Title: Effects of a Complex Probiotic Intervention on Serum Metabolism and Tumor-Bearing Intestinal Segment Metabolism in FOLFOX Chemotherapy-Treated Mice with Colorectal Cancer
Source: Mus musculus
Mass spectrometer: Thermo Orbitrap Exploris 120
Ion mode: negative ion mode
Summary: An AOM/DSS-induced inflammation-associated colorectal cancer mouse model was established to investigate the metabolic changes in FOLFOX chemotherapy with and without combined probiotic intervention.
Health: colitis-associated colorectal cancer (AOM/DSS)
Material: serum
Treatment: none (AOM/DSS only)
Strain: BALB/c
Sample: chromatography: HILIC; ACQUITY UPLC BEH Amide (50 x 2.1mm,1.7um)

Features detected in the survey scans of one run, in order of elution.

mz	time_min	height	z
195.050	3.11	3.0e4	-
628.824	3.11	2.5e4	-
216.987	3.12	4.1e4	-
133.014	3.12	3.8e4	-
164.938	3.12	3.8e4	-
530.848	3.12	3.6e4	-
353.843	3.12	2.8e4	-
612.795	3.12	2.6e4	-
162.939	3.14	4.2e5	-
474.882	3.14	5.3e4	-
334.895	3.14	4.4e4	-
432.872	3.14	3.5e4	-
278.928	3.14	3.4e4	-
575.834	3.14	2.5e4	-
201.013	3.14	2.5e4	-
196.072	3.15	3.1e5	-
379.880	3.15	2.6e4	-
217.029	3.15	2.6e4	-
556.885	3.15	2.4e4	-
318.863	3.15	2.3e4	-
242.051	3.16	3.0e5	1
163.061	3.16	7.8e4	-
325.088	3.16	3.2e4	-
341.083	3.18	2.9e5	1
88.040	3.18	2.5e5	-
173.056	3.18	1.7e5	-
131.046	3.18	1.6e5	-
253.056	3.18	5.5e4	-
244.118	3.19	1.3e5	-
281.102	3.19	9.5e4	-
236.004	3.19	3.4e4	-
145.061	3.19	2.6e4	-
254.015	3.20	6.9e4	-
271.155	3.22	5.4e4	-
170.057	3.22	3.4e4	-
199.097	3.23	4.9e4	-
307.083	3.23	3.0e4	-
201.113	3.24	1.2e5	-
478.984	3.24	2.4e4	-
524.938	3.26	3.4e4	-
101.024	3.28	5.0e5	-
116.071	3.28	3.5e5	-
103.040	3.28	2.9e5	-
402.998	3.29	7.7e5	-
717.993	3.29	5.4e5	-
698.997	3.30	1.7e6	-
1009.969	3.30	1.7e6	-
373.009	3.30	1.6e6	-
741.004	3.30	1.3e6	-
915.986	3.30	1.0e6	-
751.980	3.30	1.0e6	-
576.996	3.30	9.5e5	-
155.032	3.30	3.8e5	-
1050.469	3.31	9.6e5	-
908.017	3.31	7.3e5	-
291.006	3.31	6.8e5	-
699.499	3.31	6.6e5	-
118.557	3.31	6.4e5	-
82.003	3.31	6.4e5	-
88.671	3.31	6.3e5	-
1078.369	3.31	6.1e5	-
417.035	3.31	5.9e5	-
306.013	3.31	4.9e5	-
86.667	3.31	3.9e5	-
70.560	3.31	3.5e5	-
73.029	3.31	3.1e5	-
553.011	3.31	3.0e5	-
97.672	3.32	1.8e6	-
70.449	3.32	1.6e6	-
455.012	3.32	1.6e6	-
537.015	3.32	1.3e6	-
79.560	3.32	1.1e6	-
106.783	3.32	1.0e6	-
1168.360	3.32	9.7e5	-
783.023	3.32	8.2e5	-
94.447	3.32	6.8e5	-
1141.025	3.32	6.3e5	3
565.045	3.32	6.2e5	-
96.757	3.32	6.1e5	-
649.007	3.32	6.0e5	-
89.891	3.32	5.1e5	-
115.894	3.32	4.6e5	-
103.558	3.32	4.5e5	-
483.043	3.32	4.5e5	-
93.116	3.32	3.8e5	-
715.538	3.32	3.8e5	-
137.759	3.32	3.8e5	-
1079.489	3.34	1.8e6	-
82.111	3.34	1.5e6	-
619.017	3.34	1.2e6	-
91.222	3.34	1.2e6	-
100.334	3.34	1.1e6	-
109.445	3.34	9.1e5	-
567.004	3.34	8.0e5	-
1168.692	3.34	6.8e5	-
494.993	3.34	6.8e5	-
99.003	3.34	5.3e5	-
85.335	3.34	5.1e5	-
117.258	3.34	4.6e5	-
1179.722	3.34	4.5e5	-
80.780	3.34	4.1e5	-
76.256	3.34	2.8e5	-
1131.971	3.35	1.8e6	2
956.485	3.35	1.8e6	-
997.486	3.35	1.7e6	-
141.026	3.35	1.6e6	-
72.999	3.35	1.6e6	-
673.025	3.35	1.4e6	-
485.001	3.35	6.9e5	-
77.555	3.35	4.8e5	-
731.009	3.35	3.9e5	-
608.988	3.35	3.2e5	-
1061.948	3.36	1.8e6	-
669.476	3.36	1.7e6	2
1020.946	3.36	1.6e6	-
635.988	3.36	1.6e6	2
575.493	3.36	1.6e6	-
927.466	3.36	1.4e6	2
1102.947	3.36	1.4e6	-
968.466	3.36	1.3e6	-
804.461	3.36	1.2e6	-
676.990	3.36	1.0e6	-
1173.474	3.36	1.0e6	2
1143.949	3.36	1.0e6	-
533.990	3.36	1.0e6	-
1091.472	3.36	9.5e5	-
942.995	3.36	9.4e5	-
1021.448	3.36	8.1e5	-
141.003	3.36	8.0e5	-
141.028	3.36	7.5e5	-
1184.951	3.36	7.2e5	-
939.446	3.36	7.2e5	-
980.448	3.36	6.6e5	-
690.989	3.36	3.9e5	-
864.956	3.36	3.1e5	-
688.971	3.37	1.8e6	-
594.988	3.37	1.8e6	-
938.943	3.37	1.7e6	-
886.463	3.37	1.5e6	-
127.001	3.37	1.4e6	-
979.945	3.37	1.4e6	-
845.462	3.37	1.4e6	2
897.943	3.37	1.4e6	-
647.969	3.37	1.4e6	-
770.974	3.37	1.3e6	-
729.972	3.37	1.3e6	-
763.460	3.37	1.0e6	2
628.475	3.37	9.8e5	2
1032.927	3.37	9.8e5	-
868.921	3.37	9.0e5	-
1114.929	3.37	8.6e5	-
587.474	3.37	8.5e5	2
553.985	3.37	8.1e5	-
1073.928	3.37	7.3e5	-
722.458	3.37	6.7e5	2
991.926	3.37	6.6e5	-
782.954	3.37	6.6e5	-
700.952	3.37	6.5e5	-
1048.959	3.37	6.2e5	-
689.473	3.37	5.6e5	-
730.474	3.37	4.8e5	-
595.489	3.37	4.6e5	-
116.972	3.37	3.2e5	-
381.008	3.37	3.1e5	-
950.924	3.38	1.3e6	-
856.941	3.38	1.2e6	2
884.953	3.38	1.2e6	-
815.940	3.38	1.1e6	-
606.968	3.38	1.0e6	2
966.955	3.38	9.7e5	-
774.938	3.38	9.0e5	-
909.922	3.38	7.6e5	-
765.490	3.38	7.0e5	-
389.999	3.38	6.8e5	-
681.456	3.38	6.7e5	2
802.950	3.38	6.5e5	-
741.953	3.38	6.4e5	-
1085.910	3.38	6.3e5	-
733.937	3.38	6.1e5	-
835.938	3.38	5.6e5	-
876.941	3.38	4.7e5	-
472.002	3.38	4.7e5	-
648.471	3.38	4.4e5	-
1003.909	3.38	4.4e5	-
701.453	3.38	2.1e5	-
532.981	3.39	1.8e6	-
173.017	3.39	1.8e6	-
604.018	3.39	1.4e6	-
639.954	3.39	1.1e6	-
456.044	3.39	1.1e6	-
171.027	3.39	1.0e6	-
374.041	3.39	9.9e5	-
522.015	3.39	8.9e5	-
538.046	3.39	8.8e5	-
545.971	3.39	8.7e5	-
565.967	3.39	6.5e5	-
179.055	3.39	5.0e5	-
644.009	3.39	4.2e5	-
827.922	3.39	4.1e5	-
642.486	3.39	4.0e5	-
692.936	3.39	3.8e5	-
736.470	3.39	3.6e5	-
210.035	3.39	3.3e5	-
450.978	3.40	1.4e6	-
540.076	3.40	1.3e6	-
245.042	3.40	1.2e6	-
598.953	3.40	9.2e5	-
728.043	3.40	8.7e5	-
622.079	3.40	8.1e5	-
119.016	3.40	5.2e5	-
704.081	3.40	5.2e5	-
786.919	3.40	5.1e5	-
440.012	3.40	5.0e5	-
810.045	3.40	4.6e5	-
659.949	3.40	3.9e5	-
720.948	3.40	3.8e5	-
128.032	3.40	3.0e5	-
179.037	3.40	1.9e5	-
524.966	3.40	1.9e5	-
463.011	3.40	1.5e5	-
294.067	3.41	1.5e6	-
646.039	3.41	1.0e6	-
398.052	3.41	1.0e6	-
316.049	3.41	8.9e5	-
234.046	3.41	8.7e5	-
480.055	3.41	8.3e5	-
152.043	3.41	7.1e5	-
562.057	3.41	7.1e5	-
564.037	3.41	6.4e5	-
101.024	3.41	4.6e5	-
668.021	3.41	4.0e5	-
103.040	3.41	3.3e5	-
618.949	3.41	3.0e5	-
274.039	3.41	1.2e5	-
327.232	3.41	1.2e5	-
172.957	3.42	1.5e6	-
130.050	3.42	4.8e5	-
232.924	3.42	4.5e5	-
704.916	3.42	3.4e5	-
651.935	3.42	3.1e5	-
638.945	3.42	2.9e5	-
557.951	3.42	2.8e5	-
191.019	3.42	2.6e5	-
94.980	3.42	2.6e5	-
87.008	3.42	2.4e5	-
671.931	3.42	2.2e5	-
577.946	3.42	2.1e5	-
129.019	3.42	1.9e5	-
235.953	3.42	1.8e5	-
892.883	3.42	1.8e5	-
826.912	3.42	1.8e5	-
569.932	3.42	1.5e5	-
173.957	3.42	1.5e5	-
798.900	3.42	1.4e5	-
137.024	3.42	1.0e5	-
744.909	3.42	9.7e4	-
368.975	3.44	8.9e5	-
516.950	3.44	4.6e5	-
280.235	3.44	3.7e5	-
204.970	3.44	3.2e5	-
622.914	3.44	2.6e5	-
112.985	3.44	2.3e5	-
116.928	3.44	2.1e5	-
101.980	3.44	2.0e5	-
663.915	3.44	1.5e5	-
810.882	3.44	1.5e5	-
630.929	3.44	1.4e5	-
757.898	3.44	1.4e5	-
716.896	3.44	1.3e5	-
182.988	3.44	1.1e5	-
283.028	3.44	8.2e4	-
904.864	3.44	7.7e4	-
187.108	3.44	7.1e4	-
286.973	3.45	5.3e5	1
434.947	3.45	3.5e5	-
201.025	3.45	2.5e5	-
556.942	3.45	1.6e5	-
610.934	3.45	1.5e5	-
474.940	3.45	1.4e5	-
528.931	3.45	9.3e4	-
646.875	3.45	8.9e4	-
536.946	3.45	7.8e4	-
102.056	3.45	7.7e4	-
548.927	3.45	7.5e4	-
581.912	3.45	7.4e4	-
654.891	3.45	6.6e4	-
957.846	3.45	5.4e4	-
875.844	3.45	5.3e4	-
1063.810	3.45	5.2e4	-
758.401	3.45	4.4e4	-
220.118	3.46	1.8e6	1
146.082	3.46	6.6e5	-
429.036	3.46	2.8e5	-
302.121	3.46	2.5e5	-
183.027	3.46	2.5e5	-
352.944	3.46	2.3e5	-
347.032	3.46	2.2e5	-
123.902	3.46	1.9e5	-
270.941	3.46	1.7e5	-
540.911	3.46	1.5e5	-
654.093	3.46	1.3e5	-
683.912	3.46	1.1e5	-
642.910	3.46	9.8e4	-
634.894	3.46	8.0e4	-
139.037	3.46	7.5e4	-
662.906	3.46	7.4e4	-
116.046	3.46	7.3e4	-
344.957	3.46	6.6e4	-
267.232	3.46	6.0e4	-
203.022	3.46	4.9e4	-
127.897	3.46	4.3e4	-
850.872	3.46	4.0e4	-
507.925	3.46	4.0e4	-
217.002	3.47	6.4e5	-
156.990	3.47	2.1e5	-
728.877	3.47	1.2e5	-
675.895	3.47	1.1e5	-
392.937	3.47	1.0e5	-
769.879	3.47	8.4e4	-
164.977	3.47	8.3e4	-
100.985	3.47	8.0e4	-
310.934	3.47	7.3e4	-
458.908	3.47	6.0e4	-
858.804	3.47	4.7e4	-
940.806	3.47	3.9e4	-
228.931	3.47	3.8e4	-
376.905	3.47	3.7e4	-
799.400	3.47	3.4e4	-
752.840	3.47	3.3e4	-
572.888	3.47	3.3e4	-
631.431	3.47	3.1e4	-
148.970	3.48	8.3e4	-
695.893	3.48	5.9e4	-
235.973	3.48	5.1e4	-
683.099	3.48	5.0e4	-
666.871	3.48	4.0e4	-
748.875	3.48	3.8e4	-
202.025	3.48	3.6e4	-
133.106	3.48	3.3e4	-
707.874	3.48	3.2e4	-
194.905	3.49	1.9e5	-
131.034	3.49	1.3e5	-
216.087	3.49	1.2e5	-
200.053	3.49	9.0e4	-
740.858	3.49	3.8e4	-
722.457	3.49	2.6e4	-
158.988	3.49	2.4e4	-
118.051	3.50	4.1e5	-
158.043	3.50	4.4e4	-
286.059	3.51	1.7e6	1
239.076	3.51	5.0e5	-
368.062	3.51	3.9e5	-
179.055	3.51	3.6e5	-
242.051	3.51	2.6e5	-
173.081	3.53	1.3e5	-
173.092	3.53	1.1e5	-
283.255	3.53	4.6e4	-
147.962	3.53	4.2e4	-
121.029	3.54	4.3e5	1
249.996	3.54	3.4e5	-
341.108	3.54	2.5e5	-
290.019	3.55	1.3e6	-
312.001	3.55	6.2e5	-
193.036	3.55	7.2e4	-
393.083	3.55	6.7e4	-
292.015	3.55	6.1e4	-
146.958	3.55	4.0e4	-
146.959	3.55	3.6e4	-
162.939	3.58	3.8e4	-
272.883	3.58	3.4e4	-
156.027	3.58	3.1e4	-
236.952	3.58	2.6e4	-
552.028	3.58	2.5e4	-
217.119	3.59	1.2e5	-
548.956	3.59	4.7e4	-
146.973	3.59	4.3e4	-
672.969	3.59	3.3e4	-
606.940	3.59	2.4e4	-
225.064	3.61	1.4e5	-
299.100	3.61	1.3e5	-
224.023	3.61	1.1e5	-
971.487	3.61	6.1e4	2
466.953	3.61	3.1e4	-
614.929	3.61	3.0e4	-
696.929	3.61	2.8e4	-
970.478	3.61	2.8e4	2
577.969	3.62	2.6e4	-
159.066	3.63	3.6e4	-
313.930	3.63	3.6e4	-
108.093	3.63	3.2e4	-
743.042	3.65	4.2e4	-
254.052	3.65	3.5e4	-
118.051	3.66	4.0e5	-
203.028	3.66	3.3e5	1
150.031	3.66	8.4e4	-
661.040	3.66	8.3e4	1
404.104	3.66	8.2e4	-
579.037	3.66	7.6e4	-
577.058	3.66	6.1e4	-
601.019	3.66	5.8e4	-
